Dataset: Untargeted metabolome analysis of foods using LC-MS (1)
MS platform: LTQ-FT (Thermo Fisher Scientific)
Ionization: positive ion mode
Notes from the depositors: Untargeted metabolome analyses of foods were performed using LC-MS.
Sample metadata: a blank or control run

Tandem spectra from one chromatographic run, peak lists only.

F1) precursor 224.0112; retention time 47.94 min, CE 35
mz:
182.9893; 207.1544
height:
100; 41

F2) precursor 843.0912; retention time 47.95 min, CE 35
mz:
807.7279; 824.8995; 824.1266
height:
100; 97; 39

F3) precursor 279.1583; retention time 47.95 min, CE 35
mz:
204.8391; 261.3232; 243.2988; 149.1336
height:
100; 30; 5; 4

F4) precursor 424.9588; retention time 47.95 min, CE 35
mz:
407.2835; 406.1581; 349.1843; 211.2266; 384.3264; 338.1530; 368.0843; 273.1558; 284.3081; 367.0816; 366.2632
height:
100; 41; 29; 25; 22; 19; 19; 16; 12; 11; 6

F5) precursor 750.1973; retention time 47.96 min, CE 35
mz:
731.7717; 717.0074; 621.6104; 692.0996; 686.4892
height:
100; 65; 38; 31; 13

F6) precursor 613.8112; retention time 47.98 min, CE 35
mz:
596.1669; 551.4042; 355.0914; 431.1486; 369.0275; 594.3853; 577.9747
height:
100; 67; 67; 61; 22; 18; 14

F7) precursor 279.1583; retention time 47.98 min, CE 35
mz:
204.9253; 261.3022; 204.2623; 167.0823; 149.0532; 243.1622; 267.3069; 200.9472
height:
100; 15; 10; 9; 7; 6; 5; 4

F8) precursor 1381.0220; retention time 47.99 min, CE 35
mz:
1373.7937; 1021.5664; 1241.5415
height:
100; 68; 45

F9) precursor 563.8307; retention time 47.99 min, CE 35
mz:
536.7902; 547.0341; 554.6652; 491.5626; 506.1878; 515.2241; 478.7123; 363.2280
height:
100; 43; 28; 16; 12; 7; 6; 5

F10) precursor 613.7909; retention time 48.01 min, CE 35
mz:
510.3646; 596.0152; 569.4160
height:
100; 45; 14

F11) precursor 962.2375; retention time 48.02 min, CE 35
mz:
811.5312; 951.7676
height:
100; 21

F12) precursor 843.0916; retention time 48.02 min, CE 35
mz:
820.6977; 825.0475; 807.4476; 424.7295; 552.3227; 797.1034
height:
100; 65; 52; 42; 30; 16

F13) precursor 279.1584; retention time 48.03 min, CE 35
mz:
204.9090; 148.9479; 261.1909; 221.2764
height:
100; 28; 16; 8

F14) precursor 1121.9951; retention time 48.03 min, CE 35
mz:
990.1533; 890.0687; 990.8785; 778.0791; 879.0513; 786.3814; 658.1620; 766.4261; 878.0205
height:
100; 89; 50; 28; 24; 13; 12; 10; 5

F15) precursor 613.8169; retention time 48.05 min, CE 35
mz:
604.3948; 577.4809; 595.5924; 569.3549; 576.7171; 582.7925; 597.9199; 590.3458; 464.8035; 331.2469; 573.8386; 596.7359
height:
100; 80; 77; 71; 68; 63; 52; 45; 45; 31; 27; 17

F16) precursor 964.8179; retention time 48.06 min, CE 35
mz:
932.9799; 258.5815
height:
100; 19

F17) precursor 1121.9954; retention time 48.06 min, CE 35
mz:
878.1093; 990.1838; 889.9562; 990.9858; 677.9059; 790.1278; 778.9796; 1077.6716; 879.0710; 1091.2168; 758.3422; 970.3040; 787.9235; 1113.7715
height:
100; 90; 88; 64; 16; 13; 13; 11; 10; 9; 9; 7; 6; 5

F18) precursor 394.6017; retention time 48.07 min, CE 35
mz:
376.2679; 377.1287; 320.9589; 358.9427; 350.1571; 370.7968; 302.1765; 164.8386; 262.7039; 305.2590; 363.1134; 346.1561; 168.1626; 318.1833; 219.1787; 291.9234; 320.0045; 392.8181; 139.0468; 301.0152; 185.2238; 186.2213; 115.0456; 339.0442; 336.2255; 195.1639; 289.2939
height:
100; 89; 40; 30; 29; 28; 24; 23; 15; 15; 14; 14; 14; 13; 13; 12; 12; 11; 10; 9; 8; 8; 8; 8; 6; 6; 6

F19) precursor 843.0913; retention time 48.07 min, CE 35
mz:
765.4339; 738.6481; 798.1298; 807.0889
height:
100; 27; 25; 14

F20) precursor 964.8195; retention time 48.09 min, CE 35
mz:
908.8006
height:
100

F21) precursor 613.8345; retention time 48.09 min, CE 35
mz:
550.6019; 427.1389; 596.2729; 589.1577; 481.2658; 566.9772; 584.9670
height:
100; 77; 64; 63; 54; 32; 17

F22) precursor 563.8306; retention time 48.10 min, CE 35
mz:
509.8150; 535.7407; 285.2389; 472.3836; 536.9383; 545.9976; 179.0723; 491.9494; 193.8693; 449.2350; 271.1089; 540.1059
height:
100; 73; 71; 68; 60; 44; 37; 30; 26; 24; 16; 13

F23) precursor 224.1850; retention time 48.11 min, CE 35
mz:
182.9130; 207.1170; 200.8007; 206.0522
height:
100; 64; 8; 8

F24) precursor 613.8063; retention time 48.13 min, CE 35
mz:
594.1184; 596.7016; 355.8109
height:
100; 66; 40

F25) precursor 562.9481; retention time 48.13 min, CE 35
mz:
545.0340; 553.1029; 504.5421; 471.3574; 400.8765; 526.2084; 447.1782; 383.3050; 459.5361; 527.0053; 545.6475; 521.7233
height:
100; 42; 23; 17; 17; 13; 12; 11; 10; 10; 9; 6

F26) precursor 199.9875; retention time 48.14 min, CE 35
mz:
158.9571
height:
100

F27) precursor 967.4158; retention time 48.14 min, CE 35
mz:
758.7630; 660.9169; 953.1052
height:
100; 68; 29

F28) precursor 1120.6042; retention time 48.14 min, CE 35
mz:
989.8268; 468.4677; 365.5818; 1101.4614
height:
100; 18; 17; 15

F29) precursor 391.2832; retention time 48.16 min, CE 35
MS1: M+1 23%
mz:
148.9861; 279.9410; 150.0937; 279.0208; 260.9165; 375.2804; 166.9234; 373.9719; 364.1595; 347.3695; 343.2047; 324.7520; 334.1712; 328.9462; 168.0178; 126.9473; 135.0817; 157.1255; 287.0197; 312.7367; 261.7924; 168.8839; 325.3561
height:
100; 97; 69; 60; 58; 44; 41; 25; 19; 18; 17; 16; 16; 11; 10; 7; 6; 6; 5; 5; 5; 5; 5

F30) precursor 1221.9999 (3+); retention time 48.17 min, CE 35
mz:
1943.6945; 1995.4269; 1964.4680; 1944.4143; 1840.6000; 1966.7599; 1982.2639; 1953.0922; 1090.0823; 1955.5364; 1942.4763; 1987.6024; 1991.2659; 1903.9139; 1997.1429; 990.2157; 1905.2137; 1980.2913; 1978.1168; 978.1288; 1962.6600; 1970.8405; 1977.1324; 1922.0743; 1875.6438; 1891.6198; 1989.4879; 1976.2385
height:
100; 94; 68; 62; 56; 50; 49; 41; 32; 31; 26; 24; 22; 19; 17; 16; 14; 14; 11; 11; 11; 8; 8; 7; 7; 7; 7; 6

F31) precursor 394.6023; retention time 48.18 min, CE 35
mz:
377.2777; 122.9030; 341.2713; 330.9181; 319.1588; 223.1946; 211.2063; 149.0515; 194.8433; 187.2217; 363.3635; 354.1360; 136.0072
height:
100; 23; 22; 22; 16; 15; 11; 10; 9; 8; 8; 7; 6

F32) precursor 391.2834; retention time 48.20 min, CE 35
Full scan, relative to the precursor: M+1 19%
mz:
148.8931; 280.0230; 278.8947; 150.0745; 168.0602; 261.0382; 293.0836; 340.9300; 354.2755; 189.1435; 269.1001; 374.2993; 331.7457; 220.9750
height:
100; 66; 59; 29; 22; 15; 15; 15; 11; 10; 8; 8; 6; 4

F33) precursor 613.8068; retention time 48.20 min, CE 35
mz:
596.2341; 457.8659; 309.2914; 555.8519
height:
100; 44; 32; 18

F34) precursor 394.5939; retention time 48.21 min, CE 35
mz:
377.2440; 376.3169; 313.1242; 338.9459; 347.9706; 137.0950; 309.7756; 320.1352; 268.0368; 237.0616; 325.3987; 191.1599
height:
100; 48; 30; 19; 15; 12; 11; 8; 6; 5; 4; 4

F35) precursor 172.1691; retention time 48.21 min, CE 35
mz:
130.8819; 154.1410; 154.9885; 112.1431; 150.9215
height:
100; 27; 13; 6; 5

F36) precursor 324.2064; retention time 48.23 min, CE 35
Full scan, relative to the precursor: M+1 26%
mz:
268.2311
height:
100

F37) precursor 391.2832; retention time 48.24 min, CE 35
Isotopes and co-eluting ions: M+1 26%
mz:
148.9477; 150.0195; 279.2085; 280.1299; 166.9778; 374.9147; 272.1428; 374.1889; 339.3187; 329.0497; 259.8991; 175.1030; 231.0460; 139.1802; 325.1874
height:
100; 57; 53; 44; 27; 15; 11; 10; 10; 9; 7; 6; 6; 6; 5

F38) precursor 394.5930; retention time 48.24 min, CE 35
mz:
376.4326; 377.4000; 338.8416; 337.2354; 345.2408; 269.3248; 255.8493; 348.0865; 140.8815; 322.1725; 195.1615; 375.3777; 200.1814; 184.8437; 225.2164; 365.2348; 358.9010; 265.0394; 310.9381; 323.1457; 348.8037
height:
100; 58; 34; 19; 18; 15; 13; 13; 10; 10; 10; 7; 7; 6; 6; 6; 6; 5; 5; 4; 4

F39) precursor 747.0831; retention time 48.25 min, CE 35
mz:
737.4692; 712.4382; 543.1789; 623.1315; 702.6141; 618.7936; 729.7971; 701.0025; 676.7939; 728.7149
height:
100; 49; 48; 48; 47; 41; 40; 30; 17; 9

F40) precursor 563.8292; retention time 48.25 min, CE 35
mz:
536.4585; 545.4415; 520.8007; 546.3141; 517.0526; 431.5303; 272.9473; 474.2766; 527.1390; 371.2354; 547.3868; 447.5262; 556.2215; 421.7765
height:
100; 95; 86; 78; 69; 67; 46; 45; 40; 30; 20; 20; 16; 8

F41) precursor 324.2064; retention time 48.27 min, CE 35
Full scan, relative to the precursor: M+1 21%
mz:
268.1335
height:
100

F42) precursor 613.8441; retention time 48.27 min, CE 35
mz:
588.0350; 509.4665; 576.8751; 593.1942; 395.4719
height:
100; 33; 31; 15; 10

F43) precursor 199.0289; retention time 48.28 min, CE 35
mz:
157.9933; 181.0977; 96.9214; 121.0645; 122.9797; 113.9635; 111.9898; 163.2137; 82.9585; 99.9084; 124.0110; 106.9763
height:
100; 23; 19; 14; 12; 7; 5; 5; 5; 4; 4; 4

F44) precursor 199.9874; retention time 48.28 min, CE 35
mz:
158.9563; 182.0782
height:
100; 4

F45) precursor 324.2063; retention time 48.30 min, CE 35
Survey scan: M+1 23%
mz:
268.1724
height:
100

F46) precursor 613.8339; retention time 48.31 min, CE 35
mz:
540.0054; 478.3527; 568.6505; 549.1138; 516.2743
height:
100; 51; 44; 32; 29

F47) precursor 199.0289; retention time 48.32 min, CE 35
mz:
157.8998; 181.0722; 96.9698; 111.0714; 83.0153; 120.9800; 93.0336; 107.0321; 94.9218; 68.9615; 163.2078; 100.0531; 128.1128
height:
100; 22; 13; 13; 12; 7; 6; 6; 6; 5; 5; 5; 5

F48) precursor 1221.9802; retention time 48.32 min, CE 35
mz:
1090.0790; 1221.9764; 990.1501; 978.1133; 889.9775; 990.8673; 878.1027; 1091.0817; 979.0162; 767.0924; 541.9789; 958.2461; 846.4216
height:
100; 87; 54; 35; 23; 14; 14; 11; 10; 8; 8; 5; 5

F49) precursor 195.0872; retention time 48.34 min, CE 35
mz:
138.0145; 153.8841
height:
100; 13

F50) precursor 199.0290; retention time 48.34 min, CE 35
mz:
157.9235; 180.9961; 96.9494; 83.0563; 99.9010; 94.9651; 93.0325; 163.1979; 121.0583; 156.0994; 66.9154; 107.0552; 96.1015; 68.8877; 139.1297; 84.1086
height:
100; 30; 18; 13; 12; 11; 11; 10; 9; 7; 6; 6; 5; 5; 5; 5

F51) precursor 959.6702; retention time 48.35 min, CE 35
mz:
497.5696; 790.1457; 923.0073; 446.1694
height:
100; 78; 75; 65
